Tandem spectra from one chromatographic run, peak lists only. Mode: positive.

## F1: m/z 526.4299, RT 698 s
81.069	0.17
133.085	1.00
133.108	0.04
134.090	0.12
177.115	0.08
239.144	0.09
243.095	0.12
255.136	0.07
273.239	0.04
327.200	0.25
328.199	0.05
509.411	0.19

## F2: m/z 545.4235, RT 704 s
71.087	0.06
86.990	0.11
105.000	0.11
159.009	0.15
309.155	0.16
332.076	0.04
488.275	0.04
525.225	0.08
542.966	0.01
545.423	1.00

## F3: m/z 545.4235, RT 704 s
57.069	0.24
73.047	0.12
111.116	0.07
115.021	0.06
151.097	0.07
195.122	0.08
245.224	0.02
275.276	0.01
345.031	0.02
473.383	0.03
486.860	0.02
488.371	0.05
545.422	1.00

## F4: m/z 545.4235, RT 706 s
73.030	0.53
115.021	0.20
147.116	0.10
185.154	0.05
195.125	0.09
229.196	0.15
233.152	0.23
255.230	0.09
283.260	0.17
327.196	0.20
377.234	0.08
528.433	0.06
545.421	1.00

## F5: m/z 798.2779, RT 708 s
135.064	0.68
197.078	0.99
207.035	0.41
209.025	0.19
269.049	0.31
283.098	1.00
342.016	0.38
345.113	0.69
357.115	0.25
404.032	0.35
417.085	0.25
419.132	0.88
420.134	0.20
421.137	0.42
482.094	0.27
491.103	0.36
549.340	0.47
663.337	0.43

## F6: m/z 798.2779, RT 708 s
73.046	0.33
75.027	0.08
135.062	1.00
136.063	0.12
148.065	0.11
193.051	0.21
194.048	0.14
197.077	0.44
198.079	0.09
207.033	0.07
253.012	0.12
255.025	0.08
266.997	0.09
267.065	0.08
271.045	0.08
283.100	0.08
387.002	0.07
663.338	0.13

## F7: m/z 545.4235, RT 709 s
57.070	0.09
71.086	0.18
195.120	0.21
299.271	0.19
473.307	0.09
545.424	1.00

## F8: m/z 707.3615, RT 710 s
81.071	0.15
119.085	0.04
438.326	0.28
455.332	0.26
523.399	0.08
649.421	0.27
662.316	0.27
689.622	0.10
707.361	1.00

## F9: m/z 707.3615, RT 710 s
74.094	0.05
105.000	0.12
107.008	0.16
135.012	0.14
149.063	0.06
155.002	0.12
173.079	0.06
242.954	0.10
243.179	0.05
365.189	0.15
369.366	0.13
401.205	0.16
451.374	0.20
495.260	0.16
589.407	0.06
664.384	0.31
707.362	1.00

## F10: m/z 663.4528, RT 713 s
57.069	0.14
59.048	0.14
305.281	0.07
311.288	0.09
327.078	0.24
383.137	0.23
384.151	0.19
385.149	0.07
439.201	1.00
440.205	0.39
441.204	0.08
495.264	0.91
496.267	0.35
497.271	0.13
536.418	0.11
543.382	0.11
551.289	0.06
551.319	0.06

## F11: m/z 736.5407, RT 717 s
74.096	1.00
75.100	0.20
537.387	0.04
736.547	0.11

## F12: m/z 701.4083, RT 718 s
73.047	0.81
89.058	0.47
133.085	0.95
135.080	0.75
209.112	0.39
281.052	0.59
282.039	0.12
311.288	0.40
341.024	0.34
344.009	0.41
355.068	0.70
495.262	1.00
547.341	0.70
551.329	0.63
575.538	0.15
597.426	0.15
686.492	0.14

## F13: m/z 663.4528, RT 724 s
57.071	0.33
135.063	0.09
251.047	0.12
311.294	0.10
383.139	0.34
439.202	1.00
440.211	0.17
495.266	0.91
496.267	0.42
497.272	0.06
517.373	0.11
543.387	0.20
551.322	0.27
552.328	0.09
583.377	0.06
584.372	0.06
633.435	0.07
663.463	0.17

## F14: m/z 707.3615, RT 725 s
353.694	0.10
549.374	0.03
575.280	0.11
663.480	0.04
664.447	0.06
669.604	0.01
692.900	0.16
707.358	1.00

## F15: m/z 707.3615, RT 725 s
84.043	0.32
151.034	0.08
227.198	0.28
290.121	0.17
495.277	0.09
551.322	0.19
574.487	0.12
587.404	0.17
588.415	0.09
707.356	1.00

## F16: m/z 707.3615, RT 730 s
349.240	0.10
435.376	0.06
436.269	0.04
451.327	0.04
475.378	0.05
587.387	0.05
661.511	0.05
707.362	1.00

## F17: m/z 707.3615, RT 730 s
57.069	0.11
355.284	0.18
363.241	0.04
495.276	0.07
496.267	0.14
587.417	0.11
621.341	0.12
634.547	0.05
661.316	0.07
689.631	0.16
691.618	0.07
707.362	1.00

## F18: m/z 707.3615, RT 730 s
55.052	0.89
151.035	0.55
183.057	0.16
199.972	1.00
259.019	0.35
279.153	0.84
283.114	0.12
327.136	0.34
373.189	0.14
383.139	0.34
383.268	0.80
394.406	0.49
540.353	0.49
543.384	0.83
587.405	0.62
604.411	0.15
663.335	0.45
707.359	0.93

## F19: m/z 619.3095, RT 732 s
221.136	0.17
239.227	0.10
367.193	0.10
418.340	0.05
463.364	0.07
511.241	0.10
575.313	0.06
619.309	1.00

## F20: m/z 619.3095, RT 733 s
73.028	0.13
151.034	0.21
166.096	0.15
231.133	0.06
499.360	0.08
513.371	0.32
527.354	0.03
619.308	1.00

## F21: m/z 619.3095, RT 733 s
121.066	0.85
142.937	0.48
144.934	1.00
243.122	0.13
354.302	0.33
499.355	0.47
500.369	0.19
515.343	0.25
515.406	0.04
619.307	0.46

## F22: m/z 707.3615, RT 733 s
183.192	0.03
465.350	0.07
587.404	0.02
608.399	0.04
661.487	0.06
707.361	1.00

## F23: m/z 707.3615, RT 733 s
87.044	0.10
124.083	0.17
124.126	0.04
134.104	0.21
297.279	0.05
385.291	0.04
541.355	0.05
542.359	0.10
553.566	0.12
587.409	0.25
701.874	0.03
707.361	1.00

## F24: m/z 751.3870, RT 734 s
119.082	0.22
463.383	0.23
495.361	0.08
631.430	0.13
751.385	1.00

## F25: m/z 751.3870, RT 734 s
69.044	0.76
121.027	0.66
133.064	0.09
265.102	0.16
287.141	0.59
331.170	0.22
544.386	0.15
631.434	1.00
632.435	0.45
633.440	0.04
669.587	0.08
751.386	0.60

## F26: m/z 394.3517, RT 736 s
52.941	0.38
55.017	0.20
55.026	0.04
55.053	1.00
57.069	0.39
83.084	0.30
167.062	0.07

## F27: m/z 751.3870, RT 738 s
405.330	0.09
467.379	0.07
578.403	0.15
649.395	0.13
705.357	0.23
719.866	0.04
733.712	0.03
734.411	0.19
751.390	1.00

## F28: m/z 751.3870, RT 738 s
71.085	0.70
251.120	0.02
290.138	0.25
322.164	0.37
415.219	0.24
619.317	0.05
631.438	0.05
706.357	0.24
708.399	0.17
751.391	1.00

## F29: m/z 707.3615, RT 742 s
123.039	0.22
355.272	0.05
360.059	0.08
383.320	0.23
553.381	0.12
587.454	0.01
633.386	0.07
707.361	1.00

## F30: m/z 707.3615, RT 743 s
97.102	0.54
108.092	0.16
233.117	0.25
276.200	0.56
283.109	0.69
543.376	0.46
587.413	0.78
587.749	0.10
588.409	1.00
604.406	0.29
648.444	0.29
707.368	0.24

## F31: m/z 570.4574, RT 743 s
89.059	1.00
109.100	0.44
156.141	0.39
171.114	0.31
177.109	0.88
253.217	0.33
327.204	0.11
371.228	0.32
372.229	0.10
468.381	0.08

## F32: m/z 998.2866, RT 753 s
223.062	0.11
281.049	0.17
298.080	0.07
355.067	0.31
356.067	0.07
357.066	0.12
371.100	1.00
372.100	0.33
373.101	0.18
429.088	0.44
430.089	0.21
445.119	0.35
446.121	0.12
447.122	0.08
503.103	0.10
504.109	0.11
519.135	0.12
998.283	0.07

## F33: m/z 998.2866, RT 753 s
73.047	1.00
74.050	0.10
75.047	0.06
147.065	0.20
207.033	0.21
208.033	0.06
223.063	0.11
224.061	0.09
266.999	0.45
268.000	0.11
268.994	0.11
281.049	0.43
324.986	0.07
341.017	0.37
342.017	0.12
355.069	0.32
356.068	0.17
357.067	0.10

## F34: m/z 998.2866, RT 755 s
221.084	0.19
223.064	0.12
281.049	0.32
355.071	0.69
356.072	0.12
357.068	0.12
371.102	1.00
372.101	0.50
373.097	0.24
429.086	0.54
430.089	0.23
445.118	0.77
446.120	0.30
447.117	0.21
503.108	0.44
504.103	0.12
505.107	0.11
521.135	0.12

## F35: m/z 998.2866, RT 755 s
73.046	0.22
147.065	0.10
221.083	0.09
223.062	0.16
266.997	0.14
281.051	0.42
282.052	0.12
341.017	0.57
342.016	0.15
355.069	1.00
356.070	0.26
357.065	0.20
371.101	0.25
372.103	0.11
373.101	0.09
415.038	0.08
429.086	0.33
430.087	0.08

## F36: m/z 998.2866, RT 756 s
223.061	0.14
281.051	0.27
297.083	0.09
341.020	0.14
355.069	0.33
356.072	0.11
357.066	0.09
371.101	1.00
372.100	0.43
373.100	0.22
429.089	0.29
430.087	0.18
431.089	0.17
445.119	0.41
446.117	0.40
447.121	0.09
503.106	0.26
504.102	0.16

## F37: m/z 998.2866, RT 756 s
73.046	0.40
147.064	0.15
208.031	0.06
223.063	0.12
266.999	0.12
281.051	0.32
283.046	0.06
295.103	0.05
297.080	0.05
341.017	0.57
342.019	0.24
355.070	1.00
356.070	0.24
357.068	0.14
358.067	0.09
371.099	0.37
429.087	0.36
430.086	0.13

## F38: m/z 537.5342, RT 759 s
71.085	0.16
99.115	0.09
133.086	0.20
186.188	0.09
256.260	0.09
281.293	0.50
282.281	0.55
283.280	0.16
283.297	0.09
299.305	1.00
300.309	0.14
301.311	0.06
309.322	0.10
310.312	0.06
327.339	0.11
487.516	0.09
519.517	0.05
537.531	0.66

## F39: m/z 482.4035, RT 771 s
57.068	0.73
93.068	0.44
119.082	0.14
133.088	0.12
190.157	0.29
212.236	0.43
233.123	0.32
256.261	0.11
277.808	1.00
278.814	0.35
279.823	0.66
282.832	0.08
371.338	0.23

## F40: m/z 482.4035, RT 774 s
57.071	1.00
89.058	0.50
133.086	0.63
249.811	0.07
274.269	0.27
277.835	0.17
279.216	0.16
279.817	0.24
293.796	0.12
344.810	0.05
367.792	0.69
427.301	0.27

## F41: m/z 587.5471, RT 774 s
253.100	0.21
350.267	0.07
460.335	0.80
571.530	0.28
571.561	0.60
587.544	1.00

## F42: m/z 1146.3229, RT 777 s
73.047	0.16
147.063	0.24
221.083	0.11
223.068	0.18
266.997	0.11
281.051	0.40
282.053	0.12
341.014	0.17
342.017	0.13
355.070	1.00
356.071	0.43
357.066	0.23
371.100	0.47
372.101	0.08
429.086	0.61
430.092	0.12
503.113	0.09
505.108	0.11

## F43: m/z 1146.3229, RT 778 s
71.048	0.10
73.046	0.44
147.064	0.36
207.031	0.38
222.086	0.10
223.065	0.20
232.215	0.14
266.996	0.47
267.999	0.23
268.993	0.12
281.051	0.93
284.046	0.11
327.979	0.11
341.017	1.00
342.022	0.09
355.070	0.75
356.067	0.60
357.070	0.17

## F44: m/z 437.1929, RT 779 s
85.098	0.08
89.060	1.00
94.066	0.14
123.038	0.14
133.085	0.60
134.088	0.06
177.111	0.23
203.107	0.05
239.150	0.24
386.380	0.08
437.189	0.86

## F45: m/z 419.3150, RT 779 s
57.070	0.64
71.084	0.34
85.104	0.06
149.023	1.00

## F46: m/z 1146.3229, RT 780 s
73.047	0.18
221.084	0.26
222.087	0.10
223.061	0.20
267.998	0.12
281.049	0.18
282.050	0.11
283.046	0.10
341.016	0.44
342.021	0.12
355.069	1.00
356.070	0.43
357.070	0.11
371.100	0.42
372.101	0.12
429.086	0.37
430.087	0.31
431.082	0.20

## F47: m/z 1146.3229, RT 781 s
221.082	0.17
281.051	0.15
282.050	0.15
355.069	0.52
356.070	0.19
357.062	0.09
371.099	1.00
372.100	0.26
373.102	0.12
429.089	0.39
430.089	0.08
445.119	0.44
446.119	0.24
447.119	0.14
503.110	0.15
1113.281	0.09
1114.280	0.16
1146.326	0.12

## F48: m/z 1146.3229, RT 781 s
73.046	0.10
147.064	0.07
221.082	0.08
223.065	0.08
266.998	0.07
281.050	0.35
341.018	0.21
342.016	0.10
355.069	1.00
356.070	0.19
357.066	0.19
371.102	0.28
372.102	0.11
373.098	0.07
429.087	0.47
430.088	0.27
445.118	0.16
446.120	0.07

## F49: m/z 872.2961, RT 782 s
135.063	1.00
136.065	0.65
197.078	0.89
198.082	0.54
207.030	0.55
209.080	0.63
269.053	0.31
281.049	0.47
283.103	0.69
284.101	0.95
285.103	0.47
343.069	0.97
345.113	0.91
352.355	0.56
405.078	0.39
572.442	0.41
672.506	0.36
766.382	0.26

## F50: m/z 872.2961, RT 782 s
60.056	0.39
73.047	0.49
135.060	0.60
136.063	0.16
137.094	0.20
165.009	0.21
193.050	1.00
197.076	0.42
198.078	0.37
209.009	0.30
209.078	0.25
223.080	0.25
269.050	0.31
313.050	0.27
327.036	0.49
328.041	0.18
355.064	0.19
506.352	0.24

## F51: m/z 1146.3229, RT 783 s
281.052	0.15
355.070	0.59
356.068	0.14
357.064	0.18
371.100	1.00
372.104	0.23
373.100	0.21
429.088	0.38
430.083	0.20
445.118	0.69
446.119	0.22
503.109	0.20
504.104	0.11
505.107	0.12
577.117	0.11
1112.279	0.12
1113.282	0.24
1146.323	0.12

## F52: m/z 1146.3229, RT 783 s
73.048	0.22
221.082	0.15
223.063	0.23
267.000	0.13
281.051	0.39
282.051	0.08
341.017	0.44
342.019	0.30
355.070	1.00
356.070	0.24
357.065	0.18
371.101	0.44
372.102	0.20
373.098	0.14
429.088	0.49
430.088	0.29
431.085	0.13
445.120	0.18

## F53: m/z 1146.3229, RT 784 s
73.046	0.12
147.065	0.14
221.084	0.14
281.050	0.34
282.056	0.10
297.082	0.10
341.017	0.41
342.017	0.11
355.068	1.00
356.070	0.55
357.069	0.16
371.100	0.29
372.102	0.18
415.036	0.10
429.089	0.45
430.088	0.24
431.088	0.08
447.116	0.08

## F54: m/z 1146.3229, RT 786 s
221.083	0.12
281.054	0.15
355.070	0.77
356.072	0.21
357.067	0.12
371.101	1.00
372.101	0.43
373.098	0.16
389.112	0.11
429.088	0.55
430.091	0.14
445.119	0.76
446.121	0.27
447.115	0.27
503.106	0.12
519.133	0.16
1113.280	0.13
1146.327	0.17

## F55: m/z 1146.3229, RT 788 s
221.083	0.13
223.062	0.22
281.052	0.23
355.070	0.33
356.071	0.17
357.069	0.17
371.101	1.00
372.102	0.37
373.097	0.19
429.087	0.56
431.087	0.16
445.118	0.72
446.119	0.43
447.115	0.13
503.104	0.24
504.111	0.13
1113.276	0.16
1146.315	0.20

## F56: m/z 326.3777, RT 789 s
282.045	1.00

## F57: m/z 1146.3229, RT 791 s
73.046	1.00
75.044	0.06
147.064	0.19
207.032	0.09
221.085	0.09
223.062	0.06
266.998	0.26
267.999	0.11
279.973	0.06
281.052	0.21
326.966	0.06
327.961	0.06
341.017	0.45
342.018	0.14
343.014	0.13
355.070	0.35
356.069	0.34
357.068	0.17

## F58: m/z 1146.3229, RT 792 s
221.084	0.33
223.063	0.18
281.053	0.12
355.069	0.56
356.070	0.21
357.065	0.26
371.102	1.00
372.101	0.46
373.099	0.44
374.095	0.12
429.087	0.38
430.089	0.21
445.120	0.47
446.118	0.40
447.117	0.14
503.106	0.29
1112.283	0.13
1146.332	0.18

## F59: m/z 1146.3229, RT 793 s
147.066	0.06
221.083	0.15
224.061	0.05
281.051	0.15
282.051	0.06
283.045	0.06
297.078	0.06
341.015	0.10
343.015	0.06
355.069	1.00
356.071	0.19
357.069	0.14
371.100	0.23
372.099	0.15
373.096	0.10
429.088	0.28
430.091	0.21
445.117	0.07

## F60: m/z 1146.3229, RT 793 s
73.046	1.00
74.052	0.14
147.065	0.31
207.033	0.11
221.084	0.23
223.062	0.22
266.998	0.86
269.997	0.11
281.051	0.68
341.019	0.69
342.020	0.46
343.017	0.16
355.069	0.58
356.069	0.54
357.065	0.17
358.067	0.20
405.296	0.13
415.033	0.10

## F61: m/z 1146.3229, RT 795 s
221.085	0.25
223.062	0.24
223.087	0.16
266.997	0.20
281.050	0.25
282.048	0.26
341.015	0.43
343.015	0.40
343.191	0.09
355.069	0.94
356.070	0.15
357.066	0.21
371.098	0.48
415.036	0.13
429.085	1.00
430.087	0.38
445.119	0.18
503.103	0.20

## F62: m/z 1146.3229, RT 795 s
73.046	0.93
147.065	0.46
207.027	0.10
221.081	0.29
223.062	0.16
266.998	1.00
267.997	0.12
281.050	0.42
282.051	0.08
329.958	0.19
341.016	0.44
342.014	0.22
342.040	0.07
342.977	0.07
355.068	0.78
356.073	0.64
357.065	0.32
371.113	0.08

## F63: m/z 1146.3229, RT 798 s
281.054	0.29
341.018	0.21
355.069	0.44
356.070	0.17
357.066	0.36
371.099	0.60
372.097	0.27
429.089	1.00
430.086	0.21
445.118	0.52
446.120	0.66
447.116	0.28
489.051	0.17
503.105	0.41
519.137	0.54
651.152	0.28
1114.308	0.20
1146.316	0.14

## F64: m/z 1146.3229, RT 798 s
73.046	0.14
268.003	0.09
281.050	0.25
282.049	0.12
355.068	1.00
355.108	0.13
356.071	0.31
357.073	0.07
371.100	0.25
372.099	0.10
415.034	0.11
416.038	0.10
418.035	0.13
429.085	0.34
430.088	0.22
431.090	0.22
445.124	0.08
503.103	0.11

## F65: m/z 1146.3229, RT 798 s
73.046	0.98
147.066	0.17
207.029	0.39
221.084	0.12
222.087	0.14
226.062	0.11
266.999	0.21
268.993	0.15
281.048	0.45
326.969	0.18
341.015	1.00
342.020	0.13
343.012	0.19
355.068	0.84
355.115	0.17
356.067	0.42
415.037	0.13
897.633	0.15

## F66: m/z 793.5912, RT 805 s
99.076	0.09
229.142	0.22
449.285	0.12
450.118	0.05
493.386	0.23
494.389	0.04
496.398	0.19
513.349	0.04
659.012	0.04
747.591	0.21
793.601	1.00

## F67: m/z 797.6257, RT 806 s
201.165	0.11
259.096	0.15
269.243	0.33
355.074	0.06
420.133	0.17
421.131	0.11
564.504	0.29
578.127	0.39
664.332	0.07
687.130	0.05
725.599	0.07
797.625	1.00

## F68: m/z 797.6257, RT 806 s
113.128	0.13
155.107	0.14
162.133	0.16
232.179	0.13
299.260	0.14
338.157	0.28
341.011	0.18
455.313	0.09
515.372	0.08
516.370	0.04
745.885	0.07
752.610	0.06
753.592	0.10
780.587	0.02
797.617	1.00

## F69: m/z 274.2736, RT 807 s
71.085	0.25
88.076	0.25
104.070	0.21
212.238	0.06
232.206	0.04
256.261	0.06
274.271	1.00

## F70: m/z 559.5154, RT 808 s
97.097	0.38
99.118	0.25
125.131	0.17
365.279	0.30
445.337	0.04
528.448	0.16
531.289	0.07
559.516	1.00

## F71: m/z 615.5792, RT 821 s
98.104	0.28
173.100	0.25
254.246	0.03
281.254	0.05
419.212	0.08
455.331	0.20
507.179	0.03
541.364	0.06
546.519	0.12
600.599	0.12
615.579	1.00

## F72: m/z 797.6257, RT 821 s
95.085	0.24
221.081	0.19
270.049	0.06
355.749	0.03
394.190	0.17
515.372	0.17
574.430	0.06
586.511	0.03
603.529	0.28
729.447	0.11
797.625	1.00

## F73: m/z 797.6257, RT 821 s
56.058	0.40
119.085	0.27
135.061	0.41
153.129	0.16
173.096	0.13
181.099	0.05
191.069	0.22
195.098	0.11
493.397	0.14
515.381	0.08
664.475	0.07
696.489	0.04
780.569	0.07
783.498	0.05
797.626	1.00

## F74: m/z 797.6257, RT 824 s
134.104	0.17
196.100	0.08
345.114	0.04
347.118	0.12
495.407	0.06
521.466	0.04
545.330	0.15
625.514	0.09
663.453	0.05
729.627	0.08
781.659	0.03
797.625	1.00

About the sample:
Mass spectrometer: 6545 Q-TOF LC/MS
Run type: blank
Method: Agilent 6545 Q-TOF LC/MS
Dataset: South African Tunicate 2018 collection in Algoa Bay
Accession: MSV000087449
